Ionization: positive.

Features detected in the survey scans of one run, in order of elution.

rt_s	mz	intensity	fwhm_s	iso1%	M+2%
992	587.431	6.2e1	6	-	-
992	195.122	4.0e1	11	-	-
993	597.482	8.1e1	8	-	-
993	617.564	8.1e1	10	-	-
993	596.487	6.5e1	4	-	-
993	471.347	6.1e1	6	-	-
993	654.189	6.0e1	9	-	-
993	354.275	5.7e1	6	-	-
993	619.411	5.1e1	5	-	-
993	349.286	5.1e1	5	-	-
993	511.382	4.5e1	7	-	-
993	615.494	1.4e2	5	-	-
993	589.519	1.1e2	8	-	-
993	557.438	1.1e2	10	-	-
993	493.422	1.0e2	4	-	-
993	336.286	5.2e1	12	-	-
993	349.279	5.1e1	6	-	-
993	369.310	4.5e1	7	-	-
994	571.457	1.2e2	16	-	-
994	547.479	1.0e2	12	-	-
994	638.630	7.6e1	5	-	-
994	789.575	6.7e1	5	-	-
994	615.151	4.5e1	4	-	-
994	540.528	1.4e2	16	-	-
994	650.622	1.1e2	4	-	-
994	379.297	1.1e2	9	-	-
994	513.398	8.7e1	6	-	-
994	541.425	7.6e1	8	-	-
994	674.631	6.9e1	4	-	-
994	460.369	6.0e1	7	-	-
994	368.299	5.3e1	8	-	-
994	570.565	4.9e1	4	-	-
994	389.281	4.5e1	6	-	-
995	670.558	1.3e2	7	-	-
995	668.180	1.3e2	5	-	-
995	447.329	1.3e2	4	-	-
995	544.459	1.0e2	11	-	-
995	505.423	9.2e1	9	-	-
995	439.373	8.5e1	6	-	-
995	380.319	8.0e1	4	-	-
995	659.594	7.0e1	7	-	-
995	704.677	5.6e1	6	-	-
995	456.433	5.5e1	4	-	-
995	427.382	5.4e1	10	-	-
995	704.491	5.1e1	5	-	-
995	345.237	4.4e1	6	-	-
995	689.655	4.1e1	7	-	-
995	610.595	1.3e2	10	-	-
995	669.179	1.2e2	5	-	-
995	493.428	1.0e2	14	-	-
995	609.597	9.4e1	6	-	-
995	479.416	8.4e1	5	-	-
995	502.415	7.9e1	7	-	-
995	643.550	7.8e1	9	-	-
996	617.450	1.4e2	11	-	-
996	626.520	1.4e2	7	-	-
996	527.416	1.1e2	21	-	-
996	519.442	9.9e1	5	-	-
996	477.389	8.9e1	6	-	-
996	454.428	6.2e1	6	-	-
996	457.334	5.1e1	6	-	-
996	355.284	4.8e1	5	-	-
996	655.194	4.3e1	5	-	-
996	579.537	1.4e2	10	-	-
996	595.578	1.1e2	10	-	-
996	464.405	9.8e1	13	-	-
996	658.607	9.2e1	6	-	-
996	503.402	9.1e1	6	-	-
996	451.375	8.7e1	7	-	-
996	659.492	6.9e1	6	-	-
996	706.701	4.5e1	4	-	-
996	716.679	3.9e1	3	-	-
997	542.421	1.4e2	18	-	-
997	437.374	9.0e1	6	-	-
998	436.378	1.2e2	4	-	-
998	557.446	1.1e2	8	-	-
998	619.573	1.1e2	5	-	-
998	660.617	1.1e2	10	-	-
998	629.528	1.0e2	3	-	-
998	397.326	8.1e1	25	-	-
998	540.432	7.9e1	6	-	-
998	702.660	6.9e1	15	-	-
998	660.468	5.3e1	17	-	-
998	730.671	5.1e1	4	-	-
998	758.570	4.7e1	6	-	-
998	441.351	1.4e2	11	-	-
998	495.441	1.1e2	13	-	-
998	575.506	1.0e2	4	-	-
998	645.582	8.4e1	4	-	-
998	624.516	6.0e1	5	-	-
998	457.342	5.6e1	6	-	-
999	502.407	7.7e1	5	-	-
999	419.340	6.6e1	4	-	-
999	747.553	5.9e1	3	-	-
999	707.462	5.2e1	4	-	-
999	434.360	4.8e1	5	-	-
999	509.461	1.1e2	6	-	-
999	461.364	8.6e1	19	-	-
999	514.420	6.9e1	7	-	-
1000	466.413	1.1e2	3	-	-
1000	443.329	8.3e1	9	-	-
1000	635.607	7.5e1	3	-	-
1000	441.344	1.4e2	3	-	-
1000	481.423	1.2e2	5	-	-
1000	463.381	1.0e2	26	-	-
1000	621.581	1.0e2	17	-	-
1000	415.282	1.0e2	4	-	-
1000	422.343	9.6e1	3	-	-
1000	498.490	8.9e1	12	-	-
1000	617.553	8.5e1	10	-	-
1000	476.398	8.2e1	12	-	-
1000	533.350	7.0e1	5	-	-
1000	470.451	6.1e1	6	-	-
1000	553.421	4.8e1	7	-	-
1000	542.540	4.1e1	4	-	-
1000	383.317	3.4e1	3	-	-
1001	423.337	9.8e1	7	-	-
1001	429.227	8.7e1	4	-	-
1001	261.141	8.4e1	4	-	-
1001	587.508	8.0e1	5	-	-
1001	541.427	7.0e1	5	-	-
1001	692.678	6.8e1	4	-	-
1001	784.574	5.8e1	4	65	-
1001	789.573	4.4e1	4	-	-
1001	621.398	4.2e1	5	-	-
1001	452.389	1.2e2	9	-	-
1001	479.413	1.0e2	15	-	-
1001	783.556	1.0e2	3	-	-
1001	572.417	1.0e2	5	-	-
1001	569.564	7.2e1	6	-	-
1001	555.545	6.5e1	8	-	-
1001	627.541	6.5e1	3	-	-
1001	631.578	6.4e1	6	-	-
1001	672.508	6.1e1	5	-	-
1001	433.340	5.7e1	3	-	-
1001	420.347	4.9e1	5	-	-
1001	837.561	4.3e1	9	-	-
1001	920.682	3.6e1	7	-	-
1002	545.453	9.5e1	6	-	-
1002	638.626	9.3e1	6	-	-
1002	451.387	9.2e1	10	-	-
1002	372.307	8.4e1	3	-	-
1002	630.460	5.5e1	4	-	-
1002	102.088	4.6e1	5	-	-
1002	389.278	3.8e1	16	-	-
1002	506.447	1.4e2	14	-	-
1002	556.437	1.4e2	8	-	-
1002	561.486	1.2e2	8	-	-
1002	628.549	1.2e2	6	-	-
1002	379.292	1.1e2	4	-	-
1002	527.422	8.8e1	4	-	-
1002	635.593	8.1e1	4	-	-
1002	726.612	8.1e1	11	-	-
1002	700.638	8.0e1	4	-	-
1002	607.278	7.0e1	5	-	-
1002	631.488	6.8e1	3	-	-
1002	716.527	6.7e1	4	-	-
1002	703.657	3.7e1	8	-	-
1003	542.427	1.3e2	10	-	-
1003	438.373	1.2e2	7	-	-
1003	626.536	1.2e2	7	-	-
1003	613.504	1.1e2	3	-	-
1003	553.527	1.1e2	12	-	-
1003	584.487	1.1e2	6	-	-
1003	623.599	9.6e1	10	-	-
1003	690.648	8.3e1	19	56	-
1003	597.482	7.4e1	4	-	-
1003	597.594	6.1e1	14	-	-
1003	527.527	5.4e1	3	-	-
1003	499.487	4.0e1	14	-	-
1003	571.449	1.3e2	2	-	-
1003	547.473	1.1e2	5	-	-
1003	464.401	1.0e2	11	-	-
1003	621.593	9.9e1	6	-	-
1003	674.629	9.4e1	8	-	-
1003	599.481	9.3e1	5	-	-
1003	649.616	7.3e1	3	-	-
1003	556.560	5.6e1	9	-	-
1003	355.285	4.5e1	10	-	-
1004	539.506	1.3e2	4	-	-
1004	557.442	1.2e2	3	-	-
1004	609.583	1.0e2	9	-	-
1004	627.509	7.9e1	3	-	-
1004	714.551	7.1e1	5	-	-
1004	414.268	5.4e1	4	-	-
1004	352.293	5.3e1	7	-	-
1004	541.534	4.7e1	3	-	-
1004	542.550	4.6e1	5	-	-
1004	758.582	3.6e1	5	-	-
1004	349.287	3.5e1	3	-	-
1004	498.391	1.4e2	4	-	-
1004	452.396	1.2e2	3	-	-
1004	531.416	1.2e2	4	-	-
1004	698.587	9.1e1	3	-	-
1004	663.623	7.4e1	7	-	-
1004	217.104	6.3e1	8	-	-
1004	421.346	5.9e1	8	-	-
1004	426.391	5.7e1	10	-	-
1004	369.309	5.4e1	17	-	-
1004	359.241	4.3e1	5	-	-
